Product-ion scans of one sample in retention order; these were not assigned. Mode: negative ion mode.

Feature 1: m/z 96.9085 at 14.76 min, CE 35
60-100%: 79.9561

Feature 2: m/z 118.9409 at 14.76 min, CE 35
60-100%: 118.9409
25-60%: 95.9510

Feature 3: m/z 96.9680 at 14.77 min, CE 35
60-100%: 79.9561

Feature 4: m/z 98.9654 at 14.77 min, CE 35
60-100%: 98.9628
5-25%: 81.9519

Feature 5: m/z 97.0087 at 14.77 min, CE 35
60-100%: 79.9561

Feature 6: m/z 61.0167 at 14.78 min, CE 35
60-100%: 60.9919

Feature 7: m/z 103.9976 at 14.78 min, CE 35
60-100%: 60.0078
5-25%: 84.9801 / 69.8999 / 100.9672

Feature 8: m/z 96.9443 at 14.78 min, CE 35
60-100%: 79.9561

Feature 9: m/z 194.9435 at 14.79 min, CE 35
60-100%: 96.9588

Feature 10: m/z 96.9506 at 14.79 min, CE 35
60-100%: 79.9560

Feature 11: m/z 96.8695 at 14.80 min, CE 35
60-100%: 79.9561

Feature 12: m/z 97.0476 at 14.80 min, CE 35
60-100%: 79.9561

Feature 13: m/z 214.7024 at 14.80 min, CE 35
60-100%: 66.9648
25-60%: 149.1155 / 65.9570 / 147.0999
5-25%: 143.9998 / 144.0080 / 142.9963 / 93.0527 / 92.0493 / 138.0383

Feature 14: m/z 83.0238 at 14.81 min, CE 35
60-100%: 83.0239
0-5%: 65.0133 / 56.0004 / 64.0476 / 65.9316

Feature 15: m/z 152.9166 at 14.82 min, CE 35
60-100%: 152.9167

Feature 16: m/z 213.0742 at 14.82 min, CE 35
60-100%: 213.0780
5-25%: 64.9690 / 149.1155 / 63.9612 / 147.0999
0-5%: 142.0041 / 93.0527 / 141.0005 / 92.0493 / 136.0427

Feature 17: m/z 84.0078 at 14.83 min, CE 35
60-100%: 53.8936

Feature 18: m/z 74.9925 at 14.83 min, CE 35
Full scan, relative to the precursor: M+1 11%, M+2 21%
60-100%: 74.9926
0-5%: 59.9661

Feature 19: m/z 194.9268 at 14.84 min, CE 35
60-100%: 96.9589

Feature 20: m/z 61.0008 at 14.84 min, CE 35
60-100%: 60.9919

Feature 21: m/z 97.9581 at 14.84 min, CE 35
60-100%: 97.9583
0-5%: 80.9555 / 81.9519 / 80.9603 / 79.9561

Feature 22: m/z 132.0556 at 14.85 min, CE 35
60-100%: 132.0557 / 91.0289 / 67.0289
25-60%: 105.0447
5-25%: 81.0446 / 65.0133 / 77.0133 / 93.0001 / 74.9926
0-5%: 82.0239

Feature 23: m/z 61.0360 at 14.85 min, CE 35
60-100%: 60.9919

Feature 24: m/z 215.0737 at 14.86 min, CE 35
60-100%: 215.0735
5-25%: 66.9648 / 149.1154 / 65.9570 / 147.0997 / 143.9997 / 144.0080
0-5%: 142.9962 / 93.0525 / 159.0106

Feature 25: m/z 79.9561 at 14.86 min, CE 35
60-100%: 79.9561

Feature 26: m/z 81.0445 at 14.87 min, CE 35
60-100%: 81.0446
5-25%: 65.0132
0-5%: 64.0181 / 78.9581

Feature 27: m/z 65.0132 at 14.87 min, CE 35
60-100%: 65.0133
0-5%: 64.0054 / 64.9690

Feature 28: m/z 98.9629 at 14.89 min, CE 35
60-100%: 81.9519

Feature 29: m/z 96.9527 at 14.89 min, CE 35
60-100%: 79.9561

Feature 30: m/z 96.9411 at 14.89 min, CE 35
60-100%: 79.9561

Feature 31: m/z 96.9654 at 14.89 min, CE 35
60-100%: 79.9561

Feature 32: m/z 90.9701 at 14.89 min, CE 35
60-100%: 90.9701
5-25%: 74.9895 / 50.0024
0-5%: 64.0181 / 59.9661 / 75.9610 / 65.0132 / 71.9495

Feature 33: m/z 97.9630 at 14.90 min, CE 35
60-100%: 97.9628
25-60%: 80.9555
5-25%: 81.9519
0-5%: 80.9603 / 79.9561

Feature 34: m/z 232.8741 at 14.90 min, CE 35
60-100%: 152.9166
25-60%: 232.8740 / 96.9589
5-25%: 170.9274

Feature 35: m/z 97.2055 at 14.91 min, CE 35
60-100%: 79.9561

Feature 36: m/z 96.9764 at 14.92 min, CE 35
60-100%: 79.9561

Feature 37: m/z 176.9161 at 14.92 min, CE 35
60-100%: 96.9588
5-25%: 136.9390
0-5%: 176.9161

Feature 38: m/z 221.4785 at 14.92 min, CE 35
60-100%: 138.9363 / 140.9325
5-25%: 115.8495 / 56.9696 / 123.0589 / 114.9459 / 79.8845 / 139.9362

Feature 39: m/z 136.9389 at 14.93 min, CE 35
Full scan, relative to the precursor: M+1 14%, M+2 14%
60-100%: 136.9391

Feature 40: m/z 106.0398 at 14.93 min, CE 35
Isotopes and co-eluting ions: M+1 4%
60-100%: 106.0399
5-25%: 65.0133 / 64.0181

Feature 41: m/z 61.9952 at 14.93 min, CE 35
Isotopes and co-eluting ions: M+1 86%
60-100%: 61.9871
25-60%: 61.9952

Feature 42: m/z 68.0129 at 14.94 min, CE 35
60-100%: 68.0129
25-60%: 50.0024
0-5%: 65.9973

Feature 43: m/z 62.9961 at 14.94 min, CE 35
60-100%: 62.9961
0-5%: 55.0318

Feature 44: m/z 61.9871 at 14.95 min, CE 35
60-100%: 61.9871
25-60%: 61.9952
0-5%: 60.9918

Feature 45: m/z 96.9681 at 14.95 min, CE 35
60-100%: 79.9561

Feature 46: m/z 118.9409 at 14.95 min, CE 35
60-100%: 118.9409
25-60%: 95.9510

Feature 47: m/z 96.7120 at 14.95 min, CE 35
60-100%: 79.9561

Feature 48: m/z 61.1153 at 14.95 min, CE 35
60-100%: 60.9919

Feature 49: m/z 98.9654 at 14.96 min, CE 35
60-100%: 98.9629
5-25%: 81.9519

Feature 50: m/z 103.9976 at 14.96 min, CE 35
60-100%: 60.0079
5-25%: 64.0056 / 66.8917 / 78.0782 / 59.0037

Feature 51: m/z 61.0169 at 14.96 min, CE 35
60-100%: 60.9919

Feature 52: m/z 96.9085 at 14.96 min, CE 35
60-100%: 79.9561

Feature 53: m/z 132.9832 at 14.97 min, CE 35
60-100%: 132.9832
5-25%: 93.0001 / 74.9925 / 65.0132 / 91.0288 / 106.0398
0-5%: 74.9898 / 92.0323 / 115.0024 / 67.0288

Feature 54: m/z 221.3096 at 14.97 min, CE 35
60-100%: 138.9366 / 140.9325
5-25%: 140.9391 / 136.9394 / 126.8963

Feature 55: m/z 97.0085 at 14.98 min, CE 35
60-100%: 79.9561

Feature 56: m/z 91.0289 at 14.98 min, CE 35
60-100%: 91.0289
25-60%: 74.9896 / 50.0024
5-25%: 59.9661
0-5%: 64.0180 / 75.9609 / 75.9007

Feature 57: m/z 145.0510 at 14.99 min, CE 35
60-100%: 118.0399
25-60%: 145.0508
5-25%: 77.0134 / 65.0134 / 100.9246 / 64.0180
0-5%: 101.0591 / 105.0321 / 76.0378 / 50.0023

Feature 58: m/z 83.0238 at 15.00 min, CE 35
60-100%: 83.0238
0-5%: 65.0133 / 56.0002

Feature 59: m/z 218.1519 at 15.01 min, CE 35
60-100%: 137.9397
25-60%: 138.9363 / 136.9390
5-25%: 96.9588
0-5%: 98.9546

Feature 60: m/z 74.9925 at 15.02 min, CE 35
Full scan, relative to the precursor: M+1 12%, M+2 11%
60-100%: 74.9926
0-5%: 59.9661

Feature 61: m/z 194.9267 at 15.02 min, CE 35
60-100%: 96.9589

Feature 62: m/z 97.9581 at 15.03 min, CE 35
60-100%: 97.9583
0-5%: 80.9555 / 81.9519 / 79.9561

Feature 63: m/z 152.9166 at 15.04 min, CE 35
60-100%: 152.9166
0-5%: 152.9700

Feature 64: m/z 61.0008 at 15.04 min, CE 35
60-100%: 60.9919

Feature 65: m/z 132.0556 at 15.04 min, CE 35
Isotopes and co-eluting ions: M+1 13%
60-100%: 91.0289 / 132.0556 / 67.0289
25-60%: 105.0446
5-25%: 81.0445 / 65.0133 / 74.9926 / 64.0180 / 92.9999
0-5%: 90.0336

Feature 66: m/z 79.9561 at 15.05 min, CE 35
60-100%: 79.9561
0-5%: 61.9694

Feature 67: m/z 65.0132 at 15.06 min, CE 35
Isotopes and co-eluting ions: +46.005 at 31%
60-100%: 65.0133
0-5%: 64.0055 / 64.9691

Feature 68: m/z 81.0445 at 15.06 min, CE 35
60-100%: 81.0445
5-25%: 65.0133
0-5%: 64.0181 / 78.9577

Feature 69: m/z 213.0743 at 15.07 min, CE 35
60-100%: 213.0780
5-25%: 64.9690 / 149.1155 / 63.9612 / 147.0998
0-5%: 142.0041 / 141.0005 / 93.0527 / 92.0493 / 136.0428

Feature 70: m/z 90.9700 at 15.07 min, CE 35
60-100%: 90.9701
5-25%: 74.9895 / 50.0024
0-5%: 64.0181 / 59.9661 / 87.9766 / 65.0133 / 87.8611

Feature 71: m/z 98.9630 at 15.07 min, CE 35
60-100%: 81.9519

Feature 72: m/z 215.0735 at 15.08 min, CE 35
60-100%: 215.0736
5-25%: 66.9648 / 149.1155 / 65.9570 / 147.0998 / 144.0081 / 143.9998
0-5%: 142.9963 / 93.0527 / 92.0493

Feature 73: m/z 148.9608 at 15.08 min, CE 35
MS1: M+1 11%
60-100%: 148.9609 / 74.9925
0-5%: 106.0397

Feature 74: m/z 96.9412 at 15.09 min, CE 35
60-100%: 79.9561

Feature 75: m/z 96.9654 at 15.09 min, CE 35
60-100%: 79.9561

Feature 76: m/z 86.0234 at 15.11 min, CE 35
60-100%: 86.0235
5-25%: 57.1959 / 59.1193 / 65.6588 / 69.6292 / 65.7463 / 51.7369 / 72.1439

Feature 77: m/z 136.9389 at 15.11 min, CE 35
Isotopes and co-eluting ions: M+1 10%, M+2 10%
60-100%: 136.9390

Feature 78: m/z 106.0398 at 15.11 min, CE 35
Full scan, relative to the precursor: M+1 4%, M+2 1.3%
60-100%: 106.0399
5-25%: 65.0133 / 64.0181
0-5%: 79.0290 / 67.0006 / 102.9220

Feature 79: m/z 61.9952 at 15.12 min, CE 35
60-100%: 61.9871
25-60%: 61.9952

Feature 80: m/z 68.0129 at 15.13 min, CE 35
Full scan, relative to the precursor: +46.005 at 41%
60-100%: 68.0129
25-60%: 50.0024
0-5%: 65.9973

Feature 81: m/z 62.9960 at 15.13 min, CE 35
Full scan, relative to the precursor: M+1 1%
60-100%: 62.9961

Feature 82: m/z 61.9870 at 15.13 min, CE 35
60-100%: 61.9871
25-60%: 61.9952

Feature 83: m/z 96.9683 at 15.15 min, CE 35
60-100%: 79.9561

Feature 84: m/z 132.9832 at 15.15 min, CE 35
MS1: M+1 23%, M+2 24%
60-100%: 132.9833
5-25%: 74.9925
0-5%: 93.0001 / 65.0133 / 91.0289 / 106.0398 / 92.0322 / 82.0399 / 92.0240 / 115.0027

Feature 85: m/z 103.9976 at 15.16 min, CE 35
60-100%: 60.0079
5-25%: 57.0788 / 52.8357 / 66.2752 / 55.7386 / 57.1857

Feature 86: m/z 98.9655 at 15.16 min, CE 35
60-100%: 98.9629
5-25%: 81.9519
0-5%: 81.9603

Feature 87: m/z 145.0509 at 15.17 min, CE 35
60-100%: 118.0399
25-60%: 145.0509
5-25%: 77.0132 / 65.0134 / 101.0595 / 100.9246
0-5%: 64.0181 / 67.0112

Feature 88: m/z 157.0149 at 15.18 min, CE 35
60-100%: 157.0152 / 93.0527
25-60%: 90.9701 / 130.0399
5-25%: 92.0493 / 74.9925 / 133.9840 / 115.0289 / 65.0133 / 79.9799

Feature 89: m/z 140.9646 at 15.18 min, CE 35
60-100%: 74.9925
5-25%: 63.9612

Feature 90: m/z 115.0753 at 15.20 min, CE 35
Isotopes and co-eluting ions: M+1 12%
60-100%: 115.0753
25-60%: 74.9926
5-25%: 71.0490 / 73.0394 / 71.0127 / 59.0126 / 110.0995
0-5%: 99.9203

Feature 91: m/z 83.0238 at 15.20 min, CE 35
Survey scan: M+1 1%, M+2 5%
60-100%: 83.0238
0-5%: 65.0133 / 69.0702 / 65.9971

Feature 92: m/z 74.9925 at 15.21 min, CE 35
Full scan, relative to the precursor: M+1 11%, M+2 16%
60-100%: 74.9926

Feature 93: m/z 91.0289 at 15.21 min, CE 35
60-100%: 91.0290
25-60%: 74.9896 / 50.0024
5-25%: 59.9660 / 64.0182
0-5%: 75.9610 / 79.8743

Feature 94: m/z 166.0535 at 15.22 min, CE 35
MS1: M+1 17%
60-100%: 166.0535
25-60%: 79.9561
0-5%: 80.9640 / 97.0395 / 124.0505 / 82.0397 / 81.0446

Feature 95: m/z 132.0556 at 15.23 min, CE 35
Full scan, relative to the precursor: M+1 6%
60-100%: 91.0289 / 132.0556 / 67.0289
25-60%: 105.0446
5-25%: 81.0445 / 74.9926 / 65.0133 / 64.0180
0-5%: 93.0001 / 77.0132

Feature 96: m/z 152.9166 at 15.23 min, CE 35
60-100%: 152.9166
0-5%: 78.9577 / 74.9925 / 134.9594

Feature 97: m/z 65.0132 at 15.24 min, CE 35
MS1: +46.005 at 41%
60-100%: 65.0133
0-5%: 64.0054 / 64.9691

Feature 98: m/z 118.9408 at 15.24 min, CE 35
60-100%: 118.9409
25-60%: 95.9510
0-5%: 92.0129 / 91.0288

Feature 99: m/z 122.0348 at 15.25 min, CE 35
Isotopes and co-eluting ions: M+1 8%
60-100%: 122.0347
25-60%: 79.0288 / 82.0159
5-25%: 78.8913 / 78.8797 / 81.0446 / 108.0979 / 97.9372 / 87.0158 / 77.0585

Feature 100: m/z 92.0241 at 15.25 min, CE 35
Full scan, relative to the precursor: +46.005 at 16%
60-100%: 65.0133 / 92.0241
5-25%: 50.0024

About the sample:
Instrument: Q Exactive
Method: HILIC negative mode DDA
Run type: pooled QC
This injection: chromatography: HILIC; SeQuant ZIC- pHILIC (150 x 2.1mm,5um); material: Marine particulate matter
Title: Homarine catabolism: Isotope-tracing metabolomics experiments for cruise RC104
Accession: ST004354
